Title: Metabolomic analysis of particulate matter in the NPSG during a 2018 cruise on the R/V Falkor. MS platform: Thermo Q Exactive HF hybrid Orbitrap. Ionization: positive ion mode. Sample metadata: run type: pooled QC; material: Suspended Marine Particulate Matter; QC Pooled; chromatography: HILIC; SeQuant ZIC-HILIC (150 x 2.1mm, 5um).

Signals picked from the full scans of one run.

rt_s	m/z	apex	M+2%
3	61.029	6.3e5	-
7	124.087	1.1e7	-
7	98.072	9.3e6	-
7	84.056	3.0e6	-
7	80.050	1.9e6	-
7	101.071	1.8e6	-
7	86.061	1.7e6	-
7	113.071	1.6e6	-
7	74.061	1.4e6	-
7	99.056	1.4e6	-
7	137.107	1.2e6	-
7	103.051	1.1e6	-
7	125.082	1.1e6	-
7	197.103	1.1e6	-
7	140.082	6.3e5	-
7	167.093	6.2e5	-
7	60.045	6.2e5	-
7	71.061	6.0e5	-
7	122.072	5.6e5	-
7	126.066	5.6e5	-
7	231.116	4.8e5	-
7	68.050	4.1e5	-
7	76.040	3.7e5	-
7	138.969	3.2e5	-
7	142.098	3.2e5	-
7	138.066	2.9e5	-
8	111.092	6.1e7	-
8	72.081	3.6e7	2
8	113.108	1.2e7	3
8	87.092	8.6e6	-
8	88.076	7.0e6	-
8	132.102	5.2e6	-
8	85.077	3.8e6	-
8	112.076	3.7e6	-
8	97.077	3.4e6	-
8	98.097	2.7e6	-
8	114.092	2.7e6	-
8	157.134	2.6e6	-
8	116.107	2.2e6	-
8	99.092	1.9e6	-
8	96.081	1.8e6	-
8	292.908	1.7e6	-
8	70.066	1.5e6	-
8	125.108	1.4e6	-
8	358.880	1.3e6	-
8	464.845	8.2e5	-
8	126.103	7.9e5	-
8	112.087	7.1e5	-
8	398.873	6.4e5	-
8	100.113	6.1e5	-
8	109.076	5.7e5	-
8	130.086	5.4e5	-
8	202.922	5.2e5	-
8	268.893	4.9e5	-
8	115.087	4.6e5	-
8	140.118	4.5e5	-
8	158.118	4.3e5	-
8	155.118	4.1e5	-
8	94.066	4.0e5	-
8	127.087	4.0e5	-
8	60.082	3.8e5	-
8	110.072	3.8e5	-
8	145.097	3.8e5	-
8	570.811	3.7e5	-
8	162.929	3.0e5	-
8	95.061	2.8e5	-
8	334.866	2.7e5	-
8	89.072	2.7e5	-
8	123.092	2.7e5	-
9	128.954	1.7e8	1
9	234.918	4.5e7	1
9	274.910	3.7e7	1
9	168.946	2.2e7	-
9	340.882	1.8e7	2
9	73.077	1.4e7	-
9	380.875	1.1e7	-
9	74.097	9.9e6	-
9	318.900	8.8e6	2
9	446.847	7.5e6	2
9	296.918	6.5e6	-
9	114.103	6.3e6	-
9	402.883	5.4e6	-
9	424.865	4.5e6	-
9	486.839	3.9e6	-
9	526.884	3.5e6	-
9	380.900	3.4e6	-
9	464.883	3.4e6	-
9	486.865	3.3e6	-
9	552.811	3.2e6	-
9	632.848	3.0e6	-
9	548.866	2.9e6	-
9	570.847	2.6e6	-
9	208.939	2.5e6	-
9	716.830	2.5e6	-
9	508.847	2.1e6	-
9	654.830	2.1e6	-
9	212.936	2.1e6	-
9	314.903	1.8e6	-
9	252.928	1.7e6	-
9	592.829	1.7e6	-
9	131.118	1.6e6	-
9	800.813	1.6e6	-
9	614.812	1.4e6	-
9	530.830	1.4e6	-
9	694.848	1.3e6	-
9	358.919	1.3e6	-
9	610.866	1.3e6	-
9	738.812	1.2e6	-
9	636.794	1.2e6	-
9	658.775	1.1e6	-
9	676.811	1.1e6	-
9	592.803	1.0e6	-
9	144.928	1.0e6	-
9	674.840	1.0e6	-
9	822.795	9.1e5	-
9	643.839	8.8e5	-
9	698.796	8.6e5	-
9	685.830	8.1e5	-
9	100.087	7.7e5	-
9	601.848	7.6e5	-
9	381.110	7.4e5	-
9	720.776	7.3e5	-
9	420.867	7.2e5	-
9	89.108	7.2e5	-
9	884.795	7.0e5	-
9	811.803	6.9e5	-
9	758.821	6.8e5	-
9	367.094	6.7e5	-
9	778.831	6.7e5	-
9	727.821	6.5e5	-
9	612.839	6.4e5	-
9	358.893	5.6e5	-
9	581.838	5.5e5	-
9	769.813	5.3e5	-
9	782.776	5.2e5	-
9	354.895	5.1e5	-
9	804.760	5.1e5	-
9	663.848	4.8e5	-
9	760.794	4.8e5	-
9	250.892	4.8e5	-
9	324.077	4.7e5	-
9	623.830	4.5e5	-
9	442.901	4.2e5	-
9	780.803	4.2e5	-
9	323.057	4.1e5	-
9	290.884	3.8e5	-
9	696.822	3.8e5	-
9	541.819	3.7e5	-
9	705.840	3.5e5	-
9	101.108	3.4e5	-
9	394.244	3.3e5	-
9	764.739	2.9e5	-
9	374.858	2.8e5	-
9	862.813	2.7e5	-
9	742.755	2.7e5	-
9	136.971	2.5e5	-
10	62.982	1.6e7	-
10	383.400	2.9e5	-
10	294.191	5.0e5	-
10	308.207	4.0e5	-
10	262.165	3.9e5	-
10	366.249	3.2e5	-
10	338.342	3.1e5	-
10	406.244	2.9e5	-
10	131.082	2.8e5	-
12	274.201	2.9e5	-
12	304.212	2.7e5	-
12	334.223	5.8e5	-
12	420.259	3.4e5	-
13	320.207	6.8e5	-
13	390.249	3.7e5	-
13	316.212	3.4e5	-
14	186.944	1.8e6	-
14	226.937	1.5e6	-
15	292.212	3.0e5	-
19	304.176	3.9e5	-
19	318.228	3.3e5	-
19	336.238	2.7e5	-
20	378.249	3.0e5	-
20	364.233	8.6e5	-
20	352.233	8.5e5	-
20	332.207	4.0e5	-
20	376.233	4.0e5	-
20	404.264	3.2e5	-
21	362.217	7.2e5	-
21	324.202	5.6e5	-
21	408.259	5.6e5	-
21	348.238	4.7e5	-
21	392.265	3.9e5	-
21	169.980	3.8e5	-
21	382.244	3.2e5	-
21	338.217	2.9e5	-
21	149.014	2.7e5	-
22	64.017	1.8e6	-
24	296.046	1.2e7	-
24	341.104	1.5e6	-
24	269.035	1.4e6	-
24	306.191	8.8e5	-
24	309.041	7.1e5	-
24	350.217	6.3e5	-
24	336.202	6.0e5	-
24	290.196	5.7e5	-
24	276.181	5.3e5	-
24	318.191	5.0e5	-
24	346.223	5.0e5	-
24	380.228	4.6e5	-
24	422.275	3.6e5	-
24	410.275	2.6e5	-
24	288.181	2.6e5	-
92	348.202	2.6e5	-
100	113.060	4.0e5	-
108	388.254	3.0e5	-
108	184.170	2.8e5	-
110	226.180	3.1e5	-
110	344.228	3.8e5	-
113	300.202	4.4e5	-
113	283.175	2.5e5	-
115	100.076	1.1e6	-
116	239.149	4.6e5	-
122	195.123	7.7e5	-
123	138.091	5.4e6	-
125	202.180	4.2e5	-
125	239.139	3.4e5	-
128	152.071	1.6e6	-
129	151.097	3.7e5	-
136	124.041	7.3e5	-
136	124.076	3.7e5	-
136	125.071	3.2e5	-
140	182.118	3.2e5	-
148	123.056	2.9e5	-
153	239.175	3.2e5	-
181	235.913	3.4e5	-
184	233.915	3.8e5	-
185	144.982	3.1e6	-
185	146.980	1.4e6	-
185	353.936	9.0e5	-
185	139.050	2.5e5	-
186	121.040	3.6e5	-
187	153.074	7.6e5	-
191	171.084	1.0e6	-
194	124.039	4.0e5	-
194	150.113	2.9e5	-
213	268.104	5.8e5	-
223	139.075	4.8e5	-
229	136.062	1.8e6	-
230	138.056	1.3e7	-
246	181.122	2.8e5	-
257	139.058	7.2e5	-
263	154.053	3.5e5	-
287	99.045	3.7e5	-
287	171.102	3.1e5	-
287	125.096	2.6e5	-
288	137.046	6.4e5	-
288	112.051	3.9e5	-
298	144.102	1.4e6	-
304	132.102	2.9e6	-
304	130.159	4.4e5	-
308	326.056	4.0e5	-
309	401.125	1.2e6	-
310	151.144	1.5e6	-
311	76.076	3.7e7	-
311	157.097	3.8e5	-
316	162.113	2.8e5	-
319	127.073	5.8e5	-
323	117.049	2.8e6	2
323	112.051	5.7e5	-
323	139.030	2.7e5	-
325	90.092	6.3e5	-
331	181.011	1.6e7	-
331	83.061	1.8e6	-
331	334.186	4.1e5	-
331	179.005	7.1e5	-
332	180.008	3.2e5	-
336	204.123	3.8e5	-
337	122.097	5.1e6	-
338	137.096	4.5e5	-
339	211.133	3.3e5	-
339	290.160	3.0e5	-
339	278.160	3.0e5	-
340	141.066	3.6e5	-
340	153.091	3.5e5	-
340	292.175	2.6e5	-
341	141.091	3.1e5	-
341	248.149	2.9e5	-
342	183.102	5.3e5	-
342	355.934	4.8e5	-
342	272.970	4.5e5	-
342	140.068	3.2e5	-
342	91.055	3.1e5	-
343	123.081	2.2e6	-
343	119.084	4.1e5	-
344	118.086	1.0e8	-
344	124.100	1.1e7	-
345	227.128	4.6e5	-
346	123.097	2.8e5	-
351	95.086	6.2e5	-
351	125.060	2.5e5	-
353	92.037	1.1e6	-
358	121.101	4.7e5	-
359	111.081	8.6e5	-
359	153.077	4.0e5	-
363	97.065	1.1e6	-
364	179.107	2.8e5	-
368	160.097	6.5e5	-
372	115.076	5.0e5	-
372	109.065	4.5e5	-
373	127.076	2.5e5	-
374	109.102	4.4e5	-
377	138.055	5.3e6	-
381	118.065	5.3e5	-
381	101.060	2.9e5	-
395	185.092	3.0e5	-
395	175.108	2.7e5	-
399	170.118	4.1e5	-
400	174.039	3.5e6	-
400	169.086	9.0e5	-
400	152.057	7.7e6	1
400	162.113	3.7e6	-
400	155.054	2.6e6	-
400	177.036	1.2e6	-
400	153.055	2.5e5	-
405	168.066	5.5e5	-
405	166.065	5.0e5	-
409	148.097	1.5e6	-
409	104.071	7.1e5	-
409	236.149	5.9e5	-
412	180.102	6.3e5	-
412	173.092	3.3e5	-
413	121.032	5.9e6	5
413	165.058	1.1e6	-
416	160.097	1.9e6	-
416	147.047	6.5e5	-
424	122.081	8.0e5	-
425	312.041	7.0e5	-
425	126.137	3.3e5	-
429	171.113	7.2e5	-
430	160.133	3.1e5	-
433	62.061	3.2e6	-
433	122.007	1.0e6	14
437	155.082	4.6e6	-
445	116.071	1.7e6	-
448	70.066	2.6e5	-
449	123.115	1.7e6	-
450	122.108	4.1e5	-
452	143.082	7.4e5	-
452	124.898	5.2e5	-
452	126.895	5.0e5	-
453	225.983	6.1e5	-
454	186.954	2.7e5	-
456	97.992	7.6e5	-
457	227.980	6.6e5	16
461	82.014	7.0e5	-
461	100.025	5.0e5	-
462	144.102	1.3e6	-
465	123.041	1.2e7	15
465	164.067	5.7e6	15
465	141.051	1.9e6	-
466	143.049	3.1e5	-
468	181.031	4.9e5	-
469	124.041	1.5e6	-
469	139.018	9.2e5	-
469	165.067	6.7e5	-
471	166.086	3.3e5	-
475	132.102	1.2e7	-
475	61.040	7.7e5	-
478	160.097	5.0e5	-
478	94.546	2.8e5	-
481	265.004	6.5e5	-
482	250.988	8.6e6	-
482	338.342	7.4e5	-
482	268.014	6.1e5	-
482	282.279	3.0e5	-
485	94.546	2.8e5	-
489	193.090	4.3e5	-
491	135.047	4.3e7	5
491	162.113	2.0e6	-
491	136.047	3.2e5	-
494	179.074	1.2e6	-
497	146.118	1.4e6	-
499	129.066	2.0e6	-
511	236.149	8.7e5	-
515	80.948	1.7e6	-
515	198.965	6.3e5	-
515	82.946	5.6e5	-
515	200.962	5.4e5	-
515	94.546	3.1e5	-
515	73.077	2.8e5	-
522	212.095	2.4e6	-
523	718.022	3.7e5	-
523	720.019	3.1e5	-
524	716.025	3.4e5	-
528	148.106	1.2e6	-
529	94.546	3.1e5	-
530	165.132	2.9e5	-
531	343.006	2.5e5	-
536	176.128	4.9e5	-
537	74.097	7.3e6	-
540	285.047	6.3e5	-
543	177.044	1.1e6	-
543	181.038	3.3e5	-
